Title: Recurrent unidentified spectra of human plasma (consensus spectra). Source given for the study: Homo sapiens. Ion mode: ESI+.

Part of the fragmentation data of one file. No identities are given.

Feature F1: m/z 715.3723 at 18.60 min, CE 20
# mz	INTENSITY
715.3714	100
70.0652	1

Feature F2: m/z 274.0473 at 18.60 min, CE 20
# mz	INTENSITY
274.0468	100
233.9848	15
255.0288	15
210.9689	11
256.0354	10
247.0602	7
206.9978	6
257.0450	5
229.0497	4
196.1122	4
232.9282	3
214.9176	3
228.9794	2
165.9712	2

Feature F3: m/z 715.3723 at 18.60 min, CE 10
# mz	INTENSITY
715.3715	100
714.4278	1

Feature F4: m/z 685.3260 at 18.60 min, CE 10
# mz	INTENSITY
685.3246	100

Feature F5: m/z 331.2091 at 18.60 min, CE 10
# mz	INTENSITY
331.2084	100
289.9262	2
308.8987	2
290.9219	1
267.8979	1
266.9062	1
265.9028	1
200.9685	1

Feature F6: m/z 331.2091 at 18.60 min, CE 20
# mz	INTENSITY
331.2085	100
308.8997	3
248.9004	2
200.9687	1
132.9868	1
266.9092	1
80.9474	1
284.9360	1
308.8688	1
267.8984	1
266.8729	1
265.9030	1

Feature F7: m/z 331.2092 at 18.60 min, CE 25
# mz	INTENSITY
331.2087	100
308.9000	3
248.9002	2
266.9106	1
80.9473	1
132.9868	1
200.9684	1
220.9049	1
254.8881	1
237.9080	1
284.9362	1

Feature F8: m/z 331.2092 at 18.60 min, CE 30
# mz	INTENSITY
331.2089	100
308.8999	3
248.9002	2
237.9079	1
80.9471	1
132.9866	1
240.9115	1
220.9053	1
266.9106	1
84.9589	1
326.9104	1
254.8882	1
238.9148	1

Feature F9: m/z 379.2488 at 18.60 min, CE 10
# mz	INTENSITY
370.7354	100
362.2222	85
371.2371	31
362.7239	27
379.2486	12
371.7383	6
133.0856	5
363.2252	5
89.0594	4
221.1381	3

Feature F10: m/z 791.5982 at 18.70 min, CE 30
# mz	INTENSITY
263.1373	100
70.0628	84
110.0691	57
72.0785	21
527.7397	17
264.1408	16
577.2739	15
528.2411	11
577.7757	10
421.6993	9
310.1380	8
464.2126	6
780.4121	6
780.0771	4

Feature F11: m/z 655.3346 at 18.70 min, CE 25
# mz	INTENSITY
70.0651	100
263.1389	70
86.0964	39
110.0712	22
104.0528	20
155.0814	18
488.2299	15
488.5640	12
539.5877	11
539.9230	11
56.0494	10
264.1426	10
127.0864	8
213.0870	8

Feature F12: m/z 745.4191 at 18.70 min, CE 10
# mz	INTENSITY
745.4183	100

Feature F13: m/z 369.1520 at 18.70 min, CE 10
# mz	INTENSITY
369.1519	100
193.1195	1

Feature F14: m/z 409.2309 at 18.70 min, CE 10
# mz	INTENSITY
409.2309	100

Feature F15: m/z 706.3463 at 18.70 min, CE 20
# mz	INTENSITY
509.2353	100
86.0966	95
367.2339	63
509.7367	43
395.2287	36
439.1936	29
424.2007	17
368.2370	10
510.2379	8
143.1179	7
396.2319	6
424.7020	5
440.1964	5
579.2769	5

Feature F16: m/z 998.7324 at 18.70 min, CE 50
# mz	INTENSITY
70.0632	100
110.0694	31
155.0797	18
86.0945	14
115.0847	13
311.1333	13
283.1384	12
183.0746	12
112.0850	10
120.0789	9
84.0425	7
72.0788	6
101.0690	6
212.1013	5

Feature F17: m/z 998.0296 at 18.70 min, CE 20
# mz	INTENSITY
998.0297	100
239.1140	32
995.6953	27
995.5298	22
657.3450	19
352.1981	16
976.5145	15
423.2349	14
957.5096	13
995.8609	10
976.6798	9
976.8481	9
995.3591	8
996.0275	7

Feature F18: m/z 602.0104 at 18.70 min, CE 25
# mz	INTENSITY
221.1282	100
136.0754	96
86.0962	54
347.1671	54
232.1401	48
120.0805	21
249.1231	17
460.2509	16
222.1316	13
187.0710	12
102.0547	11
60.0441	10
84.0441	10
117.0655	9

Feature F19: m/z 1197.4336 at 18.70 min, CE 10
# mz	INTENSITY
1197.4346	100
1194.8287	4
1194.6307	3

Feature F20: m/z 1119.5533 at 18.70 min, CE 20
# mz	INTENSITY
272.1690	100
371.2376	69
527.3280	16
501.2028	15
229.0902	11
273.1726	9
372.2408	8
430.1658	6
572.2406	5
412.1553	5
484.1760	5
768.4705	4
555.2136	4
655.3861	4

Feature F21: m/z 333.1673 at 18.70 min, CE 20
# mz	INTENSITY
333.1671	100
135.0029	10
193.0834	3
303.1565	2
264.9606	2
236.9657	1
304.9530	1
328.9760	1

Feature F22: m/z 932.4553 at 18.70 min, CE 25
# mz	INTENSITY
86.0965	100
110.0713	63
367.2339	52
395.2288	48
253.1295	37
70.0652	26
155.0815	21
464.2139	21
235.1191	17
735.3444	16
735.8456	13
116.0707	12
418.2082	11
409.2079	10

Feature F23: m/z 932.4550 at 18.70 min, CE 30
# mz	INTENSITY
86.0966	100
110.0714	78
70.0653	46
155.0816	30
367.2339	27
395.2291	22
253.1294	19
235.1190	17
418.2084	13
464.2139	13
310.1396	13
116.0707	12
127.0867	8
143.1179	8

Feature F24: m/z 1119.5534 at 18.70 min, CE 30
# mz	INTENSITY
272.1690	100
229.0902	66
371.2375	53
501.2028	27
527.3277	25
212.0637	25
175.1159	23
316.1231	20
484.1760	20
298.1119	19
202.0793	17
184.0687	16
273.1165	16
299.0961	14

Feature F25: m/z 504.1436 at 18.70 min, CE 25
# mz	INTENSITY
243.0585	100
312.1162	78
310.1007	69
504.1434	61
262.1337	52
264.1493	39
328.1112	33
118.0650	22
219.0915	9
244.0619	9
313.1194	8
263.1371	6
311.1043	6
195.0916	6

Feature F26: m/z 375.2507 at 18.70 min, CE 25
# mz	INTENSITY
375.2504	100
171.0791	5
80.9465	2
232.9275	2
72.0793	2
90.9753	1
250.9382	1
245.9238	1
135.0018	1
334.1588	1
333.8519	1
335.1653	1
194.0802	1
310.8977	1

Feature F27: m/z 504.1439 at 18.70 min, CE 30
# mz	INTENSITY
243.0585	100
264.1494	38
312.1163	38
262.1337	37
310.1008	25
118.0651	25
328.1112	21
195.0915	13
219.0915	11
504.1428	10
244.0619	9
221.1071	9
313.1196	5
263.1374	5

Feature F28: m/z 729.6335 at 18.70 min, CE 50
# mz	INTENSITY
187.1444	100
70.0655	69
86.0968	38
215.1393	30
101.0713	18
120.0811	15
84.0448	11
74.0605	9
188.1480	9
155.0817	8
102.0553	8
446.1712	7
87.0556	6
143.1182	6

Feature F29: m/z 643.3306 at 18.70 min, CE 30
# mz	INTENSITY
643.3293	100
277.0943	3
233.0681	2
599.2942	1
321.1204	1
86.0941	1
129.0998	1
251.0780	1
80.9448	1
70.0621	1
84.0788	1

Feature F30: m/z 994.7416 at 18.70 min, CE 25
# mz	INTENSITY
994.7425	100
263.1376	42
615.7926	32
616.2944	18
990.9823	13
934.8109	11
110.0696	11
70.0632	10
400.1963	10
935.1498	9
991.2324	9
990.7403	8
311.1335	7
934.4777	6

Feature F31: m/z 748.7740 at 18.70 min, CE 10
# mz	INTENSITY
748.7783	100
747.2713	7
747.1481	3
743.6554	3
743.7790	2

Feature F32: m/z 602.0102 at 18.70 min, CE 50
# mz	INTENSITY
136.0754	100
120.0805	100
84.0805	83
86.0962	78
129.1020	64
70.0649	55
221.1282	53
232.1402	52
84.0442	49
91.0540	33
102.0547	32
60.0441	27
119.0489	21
74.0598	19

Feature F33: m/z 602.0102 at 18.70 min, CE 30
# mz	INTENSITY
136.0754	100
221.1282	93
86.0961	58
232.1402	57
347.1671	48
120.0804	34
129.1019	18
102.0546	18
60.0441	14
84.0441	14
460.2513	13
249.1233	13
187.0711	13
74.0597	12

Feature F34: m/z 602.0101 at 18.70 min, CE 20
# mz	INTENSITY
221.1282	100
136.0754	95
347.1670	71
86.0962	61
249.1231	31
232.1401	31
460.2510	21
222.1318	12
348.1705	9
137.0786	8
145.0605	7
120.0805	7
74.0598	6
117.0656	6

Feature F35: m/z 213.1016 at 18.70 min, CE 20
# mz	INTENSITY
213.1016	100
204.0963	13
210.1489	9
158.0832	6
202.0388	6
184.0281	5
206.0937	3
149.9404	2
191.1068	2
191.0027	2
167.0885	1
100.1121	1
197.0886	1
192.0963	1

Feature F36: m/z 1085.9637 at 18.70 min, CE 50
# mz	INTENSITY
187.1444	100
70.0656	45
86.0969	25
215.1394	22
101.0714	15
120.0812	11
84.0449	9
570.3019	7
74.0606	7
188.1481	7
143.1183	6
155.0819	6
102.0555	5
142.1231	5

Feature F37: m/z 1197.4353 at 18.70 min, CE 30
# mz	INTENSITY
239.1142	100
352.1982	60
657.3452	52
169.0976	34
423.2352	32
110.0718	28
129.1027	25
282.1816	25
411.2242	24
526.2508	20
195.0881	19
658.3483	18
84.0814	15
350.1826	15

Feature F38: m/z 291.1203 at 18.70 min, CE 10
# mz	INTENSITY
291.1202	100
249.0278	1

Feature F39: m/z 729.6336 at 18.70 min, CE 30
# mz	INTENSITY
187.1443	100
215.1392	69
344.1817	38
471.1831	19
86.0968	13
70.0655	11
188.1479	9
101.0713	7
216.1430	7
243.1341	7
197.1288	6
345.1848	6
120.0811	5
102.0553	4

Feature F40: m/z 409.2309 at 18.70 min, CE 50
# mz	INTENSITY
281.1835	100
409.2308	91
121.0284	16
277.0496	11
249.0546	9
282.1870	9
373.0341	5
317.0442	5
289.0495	4
345.0390	3
391.2210	3

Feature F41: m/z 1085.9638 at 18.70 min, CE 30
# mz	INTENSITY
215.1393	100
187.1444	72
344.1817	71
471.1834	16
70.0656	14
197.1287	10
86.0968	10
345.1852	9
216.1430	8
243.1343	6
120.0812	6
773.2700	6
385.1355	5
102.0553	5

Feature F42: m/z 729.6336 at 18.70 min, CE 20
# mz	INTENSITY
187.1442	100
344.1815	90
215.1391	84
457.2655	22
345.1850	14
471.1832	11
429.2704	9
216.1429	9
188.1479	8
243.1340	7
458.2686	5
106.0502	4
86.0967	4
326.1712	3

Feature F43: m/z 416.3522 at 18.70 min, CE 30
# mz	INTENSITY
416.3521	100
89.0597	1

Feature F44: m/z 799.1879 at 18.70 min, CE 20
# mz	INTENSITY
799.1884	100
440.6729	17
795.7854	10
596.2473	9
795.9865	9
796.3874	9
796.1863	8
441.1746	8
596.7492	5
796.5871	4
263.1375	4
795.5841	4
546.7138	4
547.2152	2

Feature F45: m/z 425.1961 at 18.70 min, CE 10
# mz	INTENSITY
425.1966	100
424.7031	1
424.2011	1

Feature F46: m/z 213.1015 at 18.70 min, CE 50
# mz	INTENSITY
184.0281	100
56.9648	97
100.1122	70
55.0543	63
159.0328	43
202.0387	35
157.0172	28
139.0067	26
141.0222	25
185.0598	25
129.0699	24
128.0621	23
157.0649	23
166.0175	21

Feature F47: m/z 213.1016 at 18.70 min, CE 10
# mz	INTENSITY
213.1016	100
172.9924	1
204.0962	1
172.9773	1
172.9563	1
191.0027	1

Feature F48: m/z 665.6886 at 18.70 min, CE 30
# mz	INTENSITY
86.0967	100
239.1140	47
110.0715	44
132.1022	32
129.1024	26
195.0878	17
247.1289	16
70.0654	15
84.0811	15
352.1980	14
102.0552	12
201.1236	11
167.0929	10
222.0875	9

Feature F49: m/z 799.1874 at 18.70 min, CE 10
# mz	INTENSITY
799.1884	100
796.5870	2

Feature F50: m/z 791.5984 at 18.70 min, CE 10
# mz	INTENSITY
791.5984	100
577.2744	4

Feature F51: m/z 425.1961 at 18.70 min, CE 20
# mz	INTENSITY
425.1965	100
249.1116	1
70.0651	1

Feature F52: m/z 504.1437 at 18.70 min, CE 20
# mz	INTENSITY
504.1430	100
310.1007	40
312.1163	33
243.0586	20
262.1338	15
328.1113	12
264.1494	7
311.1043	5
313.1196	5
118.0651	3
263.1371	2
244.0622	2
329.1151	2

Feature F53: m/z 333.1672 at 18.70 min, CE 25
# mz	INTENSITY
333.1670	100
303.1565	11
135.0028	7
85.0285	1
236.9658	1
304.1600	1
328.9758	1

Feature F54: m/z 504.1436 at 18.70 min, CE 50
# mz	INTENSITY
195.0916	100
243.0585	38
221.1072	26
118.0651	15
207.0916	12
264.1494	10
196.0951	9
219.0915	9
239.0636	7
262.1338	7
194.0838	6
294.1058	5
210.0372	4
244.0620	4

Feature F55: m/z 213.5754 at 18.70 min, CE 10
# mz	INTENSITY
202.0673	100
172.9562	30
172.9767	19
193.0620	17
173.0005	14
211.0727	14
190.9869	13
149.9401	13
143.9964	10
125.9858	6
190.0032	5
131.9293	5
83.0210	4
208.0141	3

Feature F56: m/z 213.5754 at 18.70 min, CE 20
# mz	INTENSITY
149.9401	100
202.0674	100
193.0620	86
190.9867	51
173.0006	44
131.9294	35
172.9768	35
93.0694	25
143.9965	25
98.9749	25
107.0851	23
184.0567	23
84.9592	22
116.9855	21

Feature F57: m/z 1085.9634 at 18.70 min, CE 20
# mz	INTENSITY
344.1816	100
215.1393	34
457.2655	32
429.2703	13
751.2889	13
187.1444	11
345.1850	11
471.1831	11
773.2710	11
479.2475	7
857.8340	6
458.2693	6
858.3356	5
243.1343	5

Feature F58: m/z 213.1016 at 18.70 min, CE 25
# mz	INTENSITY
213.1016	100
158.0832	39
204.0963	34
184.0281	32
210.1489	27
202.0388	14
100.1121	10
191.1067	9
182.1538	7
192.0963	6
183.0911	6
166.0175	5
167.0885	5
151.0754	4

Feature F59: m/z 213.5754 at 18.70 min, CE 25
# mz	INTENSITY
149.9401	100
131.9294	44
190.9865	40
193.0620	37
173.0006	35
84.9591	34
98.9748	31
93.0693	30
107.0851	28
202.0673	26
116.9855	23
172.9765	19
149.9606	18
166.9873	13

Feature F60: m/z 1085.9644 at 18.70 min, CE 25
# mz	INTENSITY
344.1818	100
215.1394	69
187.1445	35
471.1835	17
345.1852	12
457.2656	10
773.2705	9
751.2887	7
243.1345	7
429.2703	6
197.1289	6
70.0657	5
216.1429	5
86.0970	5

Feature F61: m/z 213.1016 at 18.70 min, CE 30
# mz	INTENSITY
158.0832	100
184.0281	77
213.1016	73
202.0387	67
210.1489	54
100.1122	51
151.0753	35
182.1540	30
204.0963	28
159.0329	24
183.0911	20
167.0885	20
192.0964	19
191.1068	14

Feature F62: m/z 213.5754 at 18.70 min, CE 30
# mz	INTENSITY
149.9400	100
84.9591	46
93.0693	43
107.0850	38
98.9748	36
190.9864	36
116.9854	35
131.9294	27
173.0006	26
134.9961	25
131.9739	18
167.9714	15
193.0620	15
149.9607	15

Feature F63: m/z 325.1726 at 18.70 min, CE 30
# mz	INTENSITY
325.1730	100
297.1006	7
227.0951	5
284.2946	5
260.9331	3
135.1156	3
162.9905	3
267.0675	2
220.9054	2
107.0844	2
80.9466	2
93.0354	2
93.0687	2
64.9761	2

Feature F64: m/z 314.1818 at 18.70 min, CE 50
# mz	INTENSITY
59.0480	100
84.9586	77
103.0744	49
89.0587	36
176.9378	22
212.9213	18
194.9105	18
102.9693	18
204.9328	15
192.9101	15
226.9538	14
91.0532	13
56.9636	12
158.9271	11

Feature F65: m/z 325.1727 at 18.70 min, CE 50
# mz	INTENSITY
162.9906	100
84.9586	81
56.9635	71
93.0688	61
144.9800	59
107.0845	50
227.0949	40
260.9327	32
93.0355	28
220.9055	24
251.9238	23
80.9465	23
102.9691	22
59.0478	22

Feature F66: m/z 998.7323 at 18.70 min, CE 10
# mz	INTENSITY
998.7325	100
995.2365	2
995.4837	2

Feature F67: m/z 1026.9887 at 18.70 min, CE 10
# mz	INTENSITY
1026.9882	100
954.7147	61
954.4650	44
954.9638	40
954.2154	26
955.2149	20
881.6894	14
882.1904	12
881.4392	10
955.4646	6
881.9382	5
274.0875	5
292.0985	3
882.4443	3

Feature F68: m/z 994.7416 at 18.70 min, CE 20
# mz	INTENSITY
994.7432	100
263.1355	10
616.2927	9
134.9989	8
615.7915	8
864.3720	5
80.9439	3
935.1490	3
934.8144	3
616.7966	2
400.1966	2
132.9832	2

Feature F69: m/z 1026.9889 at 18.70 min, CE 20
# mz	INTENSITY
881.9412	100
881.6906	99
882.1919	69
881.4398	51
274.0882	45
882.4424	35
841.1772	29
841.4279	27
954.7154	21
841.6782	19
954.4652	19
292.0989	17
954.9653	16
840.9269	14

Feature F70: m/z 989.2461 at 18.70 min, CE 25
# mz	INTENSITY
263.1389	100
110.0710	78
400.1978	46
382.1878	23
70.0649	17
264.1423	14
235.1188	13
401.2011	10
301.1294	9
273.1345	7
383.1909	5
364.1769	4
372.1668	4
111.0743	3

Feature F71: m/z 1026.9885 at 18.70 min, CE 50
# mz	INTENSITY
110.0667	100
129.0977	100
84.0761	65
70.0604	31
136.0712	28
120.0762	26
126.0504	25
138.0505	24
121.0239	23
144.0611	21
84.0397	17
352.1582	14
86.0917	12
334.1479	11

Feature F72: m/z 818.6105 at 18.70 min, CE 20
# mz	INTENSITY
221.1286	100
249.1235	34
222.1322	13
232.1406	13
306.1448	6
120.0810	5
250.1271	5
74.0603	3

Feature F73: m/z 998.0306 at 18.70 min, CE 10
# mz	INTENSITY
998.0302	100
996.1986	6
995.6937	3

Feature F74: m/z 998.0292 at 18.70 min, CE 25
# mz	INTENSITY
239.1142	100
352.1981	52
423.2351	26
657.3447	21
195.0880	19
998.0276	19
897.6744	15
995.5292	13
222.0877	13
897.8752	12
350.1825	11
897.4734	11
995.6951	11
995.3620	11

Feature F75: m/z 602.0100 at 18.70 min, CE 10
# mz	INTENSITY
602.0103	100
347.1670	26
86.0962	16
221.1279	13
249.1228	11
136.0754	10
460.2516	7
232.1399	5
312.1596	3
599.7230	2
599.8654	2
599.5777	2
174.0869	1
348.1692	1

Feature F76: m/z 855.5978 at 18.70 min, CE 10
# mz	INTENSITY
855.6040	100
849.8842	11
847.5941	7
853.7360	7
853.5962	5
457.2660	5
585.2649	5
699.8290	5

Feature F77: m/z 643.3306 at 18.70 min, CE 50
# mz	INTENSITY
207.0518	100
163.0254	89
233.0677	70
251.0784	54
189.0411	31
277.0937	26
118.9990	24
181.0362	22
56.9620	20
70.0623	20
137.0095	17
221.0673	15
80.9450	13
84.0780	12

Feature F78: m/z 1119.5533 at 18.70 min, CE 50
# mz	INTENSITY
70.0598	100
212.0618	37
87.0500	32
181.0922	32
184.0669	30
72.0755	29
175.1141	29
86.0911	25
202.0775	24
199.1030	23
255.1406	22
229.0885	19
272.1673	18
195.0353	17

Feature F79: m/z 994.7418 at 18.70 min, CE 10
# mz	INTENSITY
995.2408	100
994.9909	87
994.7409	41
994.5042	1
994.4957	1
994.2486	1

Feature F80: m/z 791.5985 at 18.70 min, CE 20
# mz	INTENSITY
263.1383	100
791.5988	68
577.2746	39
577.7763	25
70.0643	19
264.1418	14
527.7403	12
72.0799	9
110.0704	9
421.7001	8
578.2774	8
528.2416	6

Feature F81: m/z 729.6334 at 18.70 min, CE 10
# mz	INTENSITY
729.6335	100
215.1390	43
457.2655	34
187.1442	19
344.1816	17
458.2686	6
216.1424	5
723.9594	4
429.2706	3
345.1853	3
178.2322	3
630.7312	2
724.2915	2
106.0499	2

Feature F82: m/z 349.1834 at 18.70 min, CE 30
# mz	INTENSITY
349.1831	100

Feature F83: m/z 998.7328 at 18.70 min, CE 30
# mz	INTENSITY
263.1359	100
615.7917	71
70.0614	63
994.7298	54
616.2930	43
994.4798	39
311.1320	35
994.9802	34
110.0676	32
998.7330	25
995.2327	25
283.1371	18
934.8129	17
440.6716	16

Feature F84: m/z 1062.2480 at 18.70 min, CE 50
# mz	INTENSITY
120.0814	100
70.0659	99
84.0814	66
232.1409	60
86.0971	48
129.1028	40
221.1290	30
177.1028	28
136.0762	27
158.0926	22
115.0874	17
112.0875	17
116.0711	14
317.0926	13

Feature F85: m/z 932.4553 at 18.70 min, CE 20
# mz	INTENSITY
86.0965	100
395.2287	84
253.1295	83
367.2339	75
110.0713	53
735.3445	51
735.8458	34
464.2141	31
235.1189	29
932.4563	27
70.0652	21
409.2086	17
155.0814	16
563.2820	16

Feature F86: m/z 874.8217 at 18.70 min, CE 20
# mz	INTENSITY
221.1286	100
249.1236	32
222.1322	13
232.1406	13
306.1449	6
250.1266	4
120.0808	4

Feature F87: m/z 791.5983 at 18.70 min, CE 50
# mz	INTENSITY
70.0618	100
110.0682	49
72.0774	12
86.0932	10
263.1366	8
155.0786	8
311.1322	6
310.1375	6
115.0834	5
283.1376	5
71.0651	4
83.0572	4
112.0838	4
213.0844	3

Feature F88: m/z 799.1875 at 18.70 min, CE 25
# mz	INTENSITY
440.6739	100
596.2477	51
441.1755	48
70.0650	47
546.7135	45
263.1388	44
596.7494	32
547.2148	24
72.0806	16
597.2505	14
615.7932	13
441.6761	13
799.1860	10
537.7084	10

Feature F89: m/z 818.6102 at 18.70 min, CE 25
# mz	INTENSITY
221.1286	100
249.1236	20
232.1405	19
222.1322	11
120.0809	11
74.0602	4
263.1394	4
306.1452	4
177.1024	4
101.0711	4
129.1022	3

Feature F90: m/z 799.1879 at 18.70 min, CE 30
# mz	INTENSITY
70.0622	100
440.6728	92
263.1368	60
799.1882	49
546.7132	44
441.1742	42
795.9860	40
596.2475	38
795.7858	37
796.1861	30
547.2147	27
72.0778	26
596.7491	24
537.7077	22

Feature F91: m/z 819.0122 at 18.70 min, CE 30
# mz	INTENSITY
221.1289	100
232.1409	33
120.0813	27
129.1027	15
222.1327	13
249.1239	13
70.0657	8
74.0606	8
184.0725	7
101.0714	7
187.0718	7
263.1395	6
84.0814	6
177.1028	6
